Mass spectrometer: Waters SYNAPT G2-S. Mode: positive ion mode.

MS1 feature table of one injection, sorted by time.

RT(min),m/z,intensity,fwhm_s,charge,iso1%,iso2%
6.92,265.0346,6.0e3,12,-,-,-
6.92,130.0655,4.2e3,12,-,-,-
6.92,249.0610,4.1e3,12,-,-,-
6.92,227.0789,3.0e3,12,-,-,-
6.92,633.2528,2.9e3,21,-,-,-
6.92,267.0432,2.5e3,34,-,-,-
6.92,409.1822,2.3e3,62,-,-,-
6.92,222.1693,1.3e3,91,-,-,-
6.92,117.0705,1.2e3,17,-,-,-
6.92,283.1259,1.1e3,16,-,-,-
6.92,157.0760,1.1e3,29,-,-,-
6.92,637.3884,7.5e2,41,-,-,-
6.98,243.0439,3.1e3,21,-,-,-
6.98,102.0554,2.0e3,33,-,-,-
6.98,251.0426,1.4e3,21,-,-,-
7.04,561.2699,7.4e3,16,-,-,-
7.04,112.1125,3.2e3,29,-,-,-
7.04,638.1907,1.2e3,29,-,-,-
7.12,317.0921,7.7e3,29,1,14,-
7.12,436.1290,6.4e3,17,-,-,-
7.12,270.1912,6.3e3,14,-,-,-
7.12,322.1205,6.2e3,17,-,-,-
7.12,214.0922,5.4e3,22,-,-,-
7.12,332.2060,5.4e3,17,-,-,-
7.12,318.0696,5.3e3,17,-,-,-
7.12,317.0711,4.9e3,29,-,-,-
7.12,199.1078,4.4e3,26,-,-,-
7.12,212.9783,4.3e3,14,-,-,-
7.12,275.1094,4.1e3,21,-,-,-
7.12,323.1241,2.8e3,26,-,-,-
7.12,219.0590,2.7e3,12,-,-,-
7.12,301.0975,2.5e3,33,-,-,-
7.12,282.0502,2.5e3,29,-,-,-
7.12,285.1663,2.4e3,26,-,-,-
7.12,395.1671,2.3e3,17,-,-,-
7.12,424.1325,2.3e3,29,-,-,-
7.12,560.3108,2.0e3,22,-,-,-
7.12,447.1398,2.0e3,17,-,-,-
7.12,190.1435,1.9e3,17,-,-,-
7.12,518.3203,1.7e3,21,-,-,-
7.12,701.4068,1.6e3,38,-,-,-
7.12,223.0536,1.5e3,21,-,-,-
7.12,345.0864,1.4e3,24,-,-,-
7.12,170.0483,1.4e3,29,-,-,-
7.12,194.1176,1.3e3,17,-,-,-
7.12,138.0413,1.3e3,26,-,-,-
7.12,634.2571,1.3e3,21,-,-,-
7.12,122.0716,1.2e3,17,-,-,-
7.12,611.1893,9.3e2,33,-,-,-
7.12,176.0652,9.3e2,34,-,-,-
7.12,496.2774,9.0e2,29,-,-,-
7.12,356.0705,8.6e2,38,-,-,-
7.12,149.0234,6.7e2,67,-,-,-
7.18,155.0818,8.4e3,26,-,-,-
7.18,534.2937,6.5e3,21,1,39,-
7.18,144.0658,6.1e3,12,-,-,-
7.18,381.2503,4.4e3,21,-,-,-
7.18,186.0760,3.8e3,17,-,-,-
7.18,126.0554,3.4e3,17,-,-,-
7.18,237.1340,3.3e3,17,-,-,-
7.18,308.2172,3.3e3,21,-,-,-
7.18,663.4501,2.6e3,26,1,67,-
7.18,562.3231,2.4e3,17,-,-,-
7.18,168.0655,2.2e3,17,-,-,-
7.18,255.0907,2.2e3,21,-,-,-
7.18,219.1236,2.2e3,17,-,-,-
7.18,129.1391,2.2e3,21,-,-,-
7.18,217.1045,2.0e3,17,-,-,-
7.18,558.2944,2.0e3,17,-,-,-
7.18,252.1704,2.0e3,21,-,-,-
7.18,544.3370,1.7e3,29,-,-,-
7.18,204.1130,1.7e3,17,-,-,-
7.18,171.1495,1.5e3,29,-,-,-
7.18,246.1815,1.4e3,21,-,-,-
7.18,409.2798,1.4e3,21,-,-,-
7.18,549.3366,1.4e3,55,-,-,-
7.18,112.8960,1.4e3,38,-,-,-
7.18,325.2117,1.2e3,17,-,-,-
7.18,582.2927,1.2e3,17,-,-,-
7.18,586.2858,1.1e3,24,-,-,-
7.18,548.3297,9.9e2,21,-,-,-
7.18,316.1866,9.3e2,29,-,-,-
7.18,525.3731,7.8e2,38,-,-,-
7.18,807.5620,7.7e2,58,-,-,-
7.26,344.0653,7.4e3,17,-,-,-
7.26,301.2154,5.6e3,22,-,-,-
7.26,134.1180,4.7e3,26,-,-,-
7.26,593.3309,4.3e3,22,-,-,-
7.26,125.0713,4.1e3,12,-,-,-
7.26,178.1440,3.0e3,29,-,-,-
7.26,468.2787,2.6e3,17,-,-,-
7.26,530.3019,2.0e3,22,-,-,-
7.26,183.0772,1.7e3,21,-,-,-
7.26,355.2621,1.7e3,21,-,-,-
7.26,213.1235,1.6e3,22,-,-,-
7.26,486.3148,1.6e3,26,-,-,-
7.26,322.2107,1.5e3,17,-,-,-
7.26,613.3279,1.5e3,24,-,-,-
7.26,162.1130,1.5e3,21,-,-,-
7.26,547.3239,1.2e3,26,-,-,-
7.26,290.2058,1.0e3,34,-,-,-
7.26,439.1934,1.0e3,62,-,-,-
7.26,608.3870,9.8e2,43,-,-,-
7.26,192.0389,8.3e2,21,-,-,-
7.26,761.3891,8.1e2,66,-,-,-
7.26,710.2020,7.6e2,29,-,-,-
7.32,154.0844,1.4e3,36,-,-,-
7.32,252.0517,1.1e3,46,-,-,-
7.32,528.4079,9.5e2,63,-,-,-
7.32,505.3117,9.3e2,41,-,-,-
7.32,616.4611,7.4e2,78,-,-,-
7.41,198.1601,4.4e3,20,-,-,-
7.41,681.4157,9.0e2,66,-,-,-
7.46,159.0656,2.9e3,20,-,-,-
7.46,241.1740,2.4e3,12,-,-,-
7.46,202.0738,5.3e2,20,-,-,-
7.52,223.0343,7.7e3,12,-,-,-
7.52,260.9895,4.6e3,12,-,-,-
7.52,200.1280,1.5e3,15,-,-,-
7.52,118.3111,1.3e3,24,-,-,-
7.52,118.2680,1.3e3,24,-,-,-
7.52,118.3497,9.8e2,20,-,-,-
7.52,118.2335,5.2e2,24,-,-,-
7.60,133.0321,6.1e3,21,-,-,-
7.60,238.0934,5.2e3,13,-,-,-
7.60,171.0767,3.4e3,20,-,-,-
7.60,220.0824,3.0e3,13,-,-,-
7.60,188.0056,2.8e3,13,-,-,-
7.60,181.0980,1.6e3,24,-,-,-
7.60,707.3793,1.2e3,17,-,-,-
7.60,150.0580,1.1e3,13,-,-,-
7.60,214.0387,9.6e2,25,-,-,-
7.60,194.0226,9.4e2,21,-,-,-
7.60,104.0530,8.8e2,25,-,-,-
7.60,375.3585,5.7e2,33,-,-,-
7.66,130.0503,3.6e3,17,-,-,-
7.66,150.0221,2.6e3,12,-,-,-
7.66,228.0172,1.3e3,12,-,-,-
7.66,323.0550,1.2e3,17,-,-,-
7.66,612.1811,9.5e2,61,-,-,-
7.66,347.3252,8.4e2,49,-,-,-
7.66,415.2515,7.4e2,29,-,-,-
7.66,212.2361,7.4e2,57,-,-,-
7.66,249.1331,5.3e2,29,-,-,-
7.74,113.0001,8.5e2,17,-,-,-
7.80,440.1034,1.7e3,24,-,-,-
7.80,303.2307,1.1e3,29,-,-,-
7.88,433.2473,3.4e3,15,-,-,-
7.88,185.0377,2.2e3,17,-,-,-
7.88,243.0948,1.8e3,12,-,-,-
7.88,354.1833,1.5e3,20,-,-,-
7.88,145.1056,1.4e3,29,-,-,-
7.88,572.4351,9.9e2,61,-,-,-
7.88,484.3833,9.8e2,20,-,-,-
7.88,608.3824,7.1e2,20,-,-,-
7.88,459.2825,5.9e2,29,-,-,-
7.88,159.1167,4.9e2,20,-,-,-
7.94,364.9035,4.7e3,12,-,-,-
7.94,365.1561,1.6e3,70,-,-,-
7.94,179.0036,1.4e3,12,-,-,-
7.94,256.9639,1.4e3,41,-,-,-
7.94,222.1699,1.2e3,16,-,-,-
7.94,142.0862,1.1e3,29,-,-,-
7.94,231.1598,9.9e2,33,-,-,-
7.94,637.3927,7.4e2,16,-,-,-
7.94,564.3583,6.9e2,20,-,-,-
7.94,636.3288,4.7e2,29,-,-,-
8.00,634.3133,8.1e3,17,-,-,-
8.00,185.9600,6.6e3,16,-,-,-
8.00,348.9291,5.3e3,12,-,-,-
8.00,208.1697,4.7e3,42,-,-,-
8.00,473.9338,4.7e3,12,-,-,-
8.00,244.1112,3.5e3,24,-,-,-
8.00,332.9560,3.3e3,33,-,-,-
8.00,169.9860,3.3e3,36,-,-,-
8.00,489.9107,3.0e3,12,-,-,-
8.00,203.9311,2.5e3,20,-,-,-
8.00,124.0244,2.0e3,24,-,-,-
8.00,178.1437,1.7e3,29,-,-,-
8.00,272.1968,1.3e3,17,-,-,-
8.00,686.1893,9.7e2,20,-,-,-
8.00,836.2385,9.7e2,36,-,-,-
8.00,327.2017,9.5e2,66,-,-,-
8.00,181.1696,6.5e2,20,-,-,-
8.00,569.3365,4.5e2,42,-,-,-
8.00,195.1132,4.5e2,25,-,-,-
8.08,100.0763,3.7e3,25,-,-,-
8.08,219.0436,2.0e3,20,-,-,-
8.08,168.1496,1.8e3,13,-,-,-
8.08,444.1613,1.7e3,12,-,-,-
8.08,275.0019,1.5e3,34,-,-,-
8.08,354.2390,1.1e3,16,-,-,-
8.08,165.9649,1.0e3,33,-,-,-
8.08,593.3648,9.9e2,142,-,-,-
8.08,549.3323,6.4e2,29,-,-,-
8.08,849.4348,3.9e2,32,-,-,-
8.08,783.5691,3.9e2,29,-,-,-
8.14,751.0900,8.2e3,17,-,-,-
8.14,415.0007,7.3e3,43,-,-,-
8.14,541.0165,4.6e3,43,-,-,-
8.14,127.0247,4.4e3,38,-,-,-
8.14,771.0654,3.2e3,12,-,-,-
8.14,832.5740,3.1e3,12,-,-,-
8.14,582.5472,2.4e3,12,-,-,-
8.14,396.0215,2.0e3,12,-,-,-
8.14,524.0356,1.0e3,24,-,-,-
8.22,209.0951,4.9e3,26,-,-,-
8.22,540.0207,3.2e3,22,-,-,-
8.22,125.0715,3.1e3,17,-,-,-
8.22,376.1006,1.4e3,34,-,-,-
8.22,560.2980,1.2e3,24,-,-,-
8.22,194.0718,1.0e3,17,-,-,-
8.22,675.0214,1.0e3,17,-,-,-
8.22,687.2055,9.3e2,53,-,-,-
8.22,737.5306,9.1e2,24,-,-,-
8.22,505.3149,7.6e2,46,-,-,-
8.28,292.2011,4.5e3,43,-,-,-
8.28,326.9406,3.5e3,21,-,-,-
8.28,216.0543,3.3e3,25,-,-,-
8.28,797.0447,2.5e3,25,-,-,-
8.28,233.0626,2.2e3,33,-,-,-
8.28,561.0003,1.7e3,29,-,-,-
8.28,459.1890,1.6e3,16,-,-,-
8.28,247.0503,1.6e3,26,-,-,-
8.28,707.9902,1.5e3,25,-,-,-
8.28,400.0317,1.5e3,34,-,-,-
8.28,830.9995,1.2e3,21,-,-,-
8.28,437.9771,1.1e3,25,-,-,-
8.28,475.9297,1.0e3,29,-,-,-
8.28,521.3387,9.3e2,46,-,-,-
8.28,158.9964,7.4e2,21,-,-,-
8.36,118.0657,7.0e3,16,-,-,-
8.36,435.9788,6.9e3,34,-,-,-
8.36,826.9954,6.6e3,33,1,17,35
8.36,686.0091,6.2e3,29,1,17,33
8.36,310.9654,6.1e3,21,-,-,-
8.36,451.9530,5.4e3,33,-,-,-
8.36,848.9782,5.1e3,21,-,-,-
8.36,701.9794,5.1e3,21,1,18,24
8.36,833.0086,4.5e3,24,-,-,-
8.36,281.0488,4.4e3,24,-,-,-
8.36,473.9334,3.9e3,16,-,-,-
8.36,560.9884,2.8e3,29,-,-,-
8.36,134.1178,2.8e3,34,-,-,-
8.36,489.9090,2.7e3,12,-,-,-
8.36,160.0970,2.7e3,21,-,-,-
8.36,723.9625,2.2e3,29,-,-,-
8.36,797.0530,2.1e3,42,-,-,-
8.36,457.9587,2.0e3,16,-,-,-
8.36,453.2076,2.0e3,61,-,-,-
8.36,815.0208,1.7e3,21,-,-,-
8.36,201.1599,1.6e3,16,-,-,-
8.36,420.0058,1.3e3,33,-,-,-
8.36,612.5144,1.1e3,25,-,-,-
8.36,227.1160,7.8e2,29,-,-,-
8.42,273.0047,8.2e3,41,1,27,-
8.42,205.0679,5.4e3,30,-,-,-
8.42,290.9811,4.4e3,34,-,-,-
8.42,189.0176,2.3e3,41,-,-,-
8.42,576.9677,2.1e3,29,-,-,-
8.42,147.9916,1.7e3,38,-,-,-
8.42,171.1489,1.5e3,29,-,-,-
8.42,801.0374,1.1e3,24,-,-,-
8.42,683.0088,9.7e2,24,-,-,-
8.48,270.0091,7.1e3,21,-,-,-
8.48,400.0189,5.2e3,34,-,-,-
8.48,322.1861,4.3e3,16,-,-,-
8.48,666.0267,3.0e3,33,-,-,-
8.48,165.9749,2.5e3,38,-,-,-
8.48,112.1125,1.6e3,17,-,-,-
8.48,129.1386,1.6e3,24,-,-,-
8.57,814.5995,7.9e3,12,-,-,-
8.57,128.0180,7.9e3,41,-,-,-
8.57,688.5842,7.6e3,12,-,-,-
8.57,148.0040,7.4e3,46,-,-,-
8.57,770.0671,7.2e3,17,-,-,-
8.57,753.0874,6.2e3,16,-,-,-
8.57,832.5734,6.2e3,17,1,83,-
8.57,395.0225,5.8e3,21,-,-,-
8.57,771.0656,5.8e3,12,1,28,-
8.57,645.0532,4.8e3,12,-,-,-
8.57,444.2440,4.6e3,22,-,-,-
8.57,165.0658,4.1e3,30,-,-,-
8.57,350.0837,3.7e3,12,-,-,-
8.57,582.5458,3.4e3,12,-,-,-
8.57,770.5693,3.3e3,12,-,-,-
8.57,332.5163,2.7e3,16,-,-,-
8.57,762.0834,2.3e3,12,-,-,-
8.57,593.5384,1.7e3,33,-,-,-
8.57,757.0994,1.7e3,33,-,-,-
8.63,258.1332,8.2e3,21,-,-,-
8.63,648.0563,7.5e3,33,-,-,-
8.63,269.1239,6.8e3,22,-,-,-
8.63,230.1384,6.0e3,22,-,-,-
8.63,278.1487,5.9e3,17,-,-,-
8.63,215.1022,4.7e3,25,-,-,-
8.63,781.0611,4.4e3,17,-,-,-
8.63,522.3521,3.8e3,30,-,-,-
8.63,123.0547,3.7e3,25,-,-,-
8.63,167.0815,3.6e3,30,-,-,-
8.63,469.0452,2.8e3,42,-,-,-
8.63,189.1344,2.6e3,47,-,-,-
8.63,188.0917,2.4e3,26,-,-,-
8.63,191.1387,2.3e3,21,-,-,-
8.63,782.5592,2.2e3,17,-,-,-
8.71,344.0312,5.3e3,22,-,-,-
8.71,520.3364,4.9e3,42,-,-,-
8.71,551.3168,4.7e3,35,-,-,-
8.71,230.1132,4.5e3,17,-,-,-
8.71,551.2988,4.4e3,25,2,47,-
8.71,524.3686,4.4e3,38,-,-,-
8.71,130.0500,4.1e3,30,-,-,-
8.71,568.3366,4.1e3,33,-,-,-
8.71,511.2853,3.8e3,21,-,-,-
8.71,544.3369,3.4e3,42,-,-,-
8.71,472.1788,3.3e3,34,-,-,-
8.71,799.4242,3.3e3,38,-,-,-
8.71,819.3951,3.2e3,17,-,-,-
8.71,206.1016,3.2e3,21,-,-,-
8.71,310.1289,2.9e3,17,-,-,-
8.71,155.0816,2.7e3,30,-,-,-
8.71,758.5656,2.0e3,25,-,-,-
8.77,407.0748,7.2e3,17,-,-,-
8.77,371.1309,6.8e3,21,-,-,-
8.77,359.2641,6.0e3,21,-,-,-
8.77,282.1536,5.7e3,25,-,-,-
8.77,249.1328,4.5e3,38,-,-,-
8.77,626.2984,3.6e3,16,-,-,-
8.77,611.1827,3.1e3,72,-,-,-
8.77,243.0950,2.8e3,25,-,-,-
8.77,553.2372,2.7e3,26,-,-,-
8.77,199.1083,2.5e3,47,-,-,-
8.77,229.1187,2.5e3,47,-,-,-
8.77,541.2205,2.4e3,26,-,-,-
8.77,497.2325,2.2e3,55,-,-,-
8.77,309.1651,2.2e3,30,-,-,-
8.77,268.2630,2.1e3,63,-,-,-
8.77,412.2455,1.6e3,52,-,-,-
8.86,291.0685,8.2e3,16,-,-,-
8.86,578.2258,7.5e3,25,-,-,-
8.86,518.3182,6.7e3,16,-,-,-
8.86,453.2048,6.3e3,17,-,-,-
8.86,539.2214,5.5e3,16,-,-,-
8.86,328.2221,4.2e3,21,-,-,-
8.86,579.2524,4.0e3,25,-,-,-
8.86,340.2219,3.8e3,21,-,-,-
8.86,482.1998,3.6e3,26,-,-,-
8.86,140.0687,3.0e3,26,-,-,-
8.86,147.1130,2.6e3,26,-,-,-
8.86,153.0659,2.0e3,37,-,-,-
8.92,505.7747,6.8e3,30,2,54,-
8.92,190.1073,6.4e3,12,-,-,-
8.92,308.2173,6.3e3,21,-,-,-
8.92,217.1181,6.1e3,30,-,-,-
8.92,116.0708,6.1e3,26,-,-,-
8.92,567.3839,5.3e3,21,-,-,-
8.92,228.1159,4.9e3,30,-,-,-
8.92,240.2320,4.8e3,35,-,-,-
8.92,382.1759,4.0e3,34,-,-,-
8.92,272.1062,2.8e3,35,-,-,-
8.92,752.3421,2.2e3,26,-,-,-
8.98,759.4128,7.3e3,16,-,-,-
8.98,246.1077,6.7e3,12,-,-,-
8.98,310.1733,2.9e3,55,-,-,-
9.06,297.1438,8.3e3,21,-,-,-
9.06,282.0668,7.6e3,14,-,-,-
9.06,100.0220,7.1e3,14,-,-,-
9.06,171.0223,6.9e3,14,-,-,-
9.06,212.0854,6.1e3,14,-,-,-
9.06,370.0990,5.4e3,21,-,-,-
9.06,369.1876,5.2e3,17,-,-,-
9.06,201.1177,4.0e3,26,-,-,-
9.06,435.1596,2.3e3,17,-,-,-
9.06,290.0324,2.1e3,17,-,-,-
9.06,141.0117,1.9e3,17,-,-,-
9.13,376.0865,6.4e3,17,-,-,-
9.13,255.0909,4.0e3,22,-,-,-
9.13,411.1622,2.3e3,21,-,-,-
9.13,420.0754,2.2e3,17,-,-,-
9.21,373.2542,7.2e3,43,-,-,-
9.21,731.3964,5.9e3,17,3,131,-
9.21,732.3992,3.2e3,17,-,-,-
9.21,750.4041,2.5e3,12,-,-,-
9.21,823.3696,1.9e3,21,-,-,-
9.27,213.1232,6.1e3,21,-,-,-
9.27,208.1690,5.3e3,35,-,-,-
9.27,130.0500,3.8e3,26,-,-,-
9.27,227.1319,3.4e3,33,-,-,-
9.27,235.1190,3.0e3,21,-,-,-
9.27,126.0552,2.7e3,55,-,-,-
9.27,158.1180,2.2e3,21,-,-,-
9.27,169.1336,2.1e3,30,-,-,-
9.27,226.1800,2.0e3,30,-,-,-
9.27,230.2477,1.8e3,30,-,-,-
9.27,194.1539,1.7e3,30,-,-,-
9.27,209.1539,1.7e3,26,-,-,-
9.27,199.1131,1.7e3,30,-,-,-
9.27,458.4701,1.6e3,131,-,-,-
9.27,326.3770,1.2e3,43,-,-,-
9.27,240.2682,1.1e3,33,-,-,-
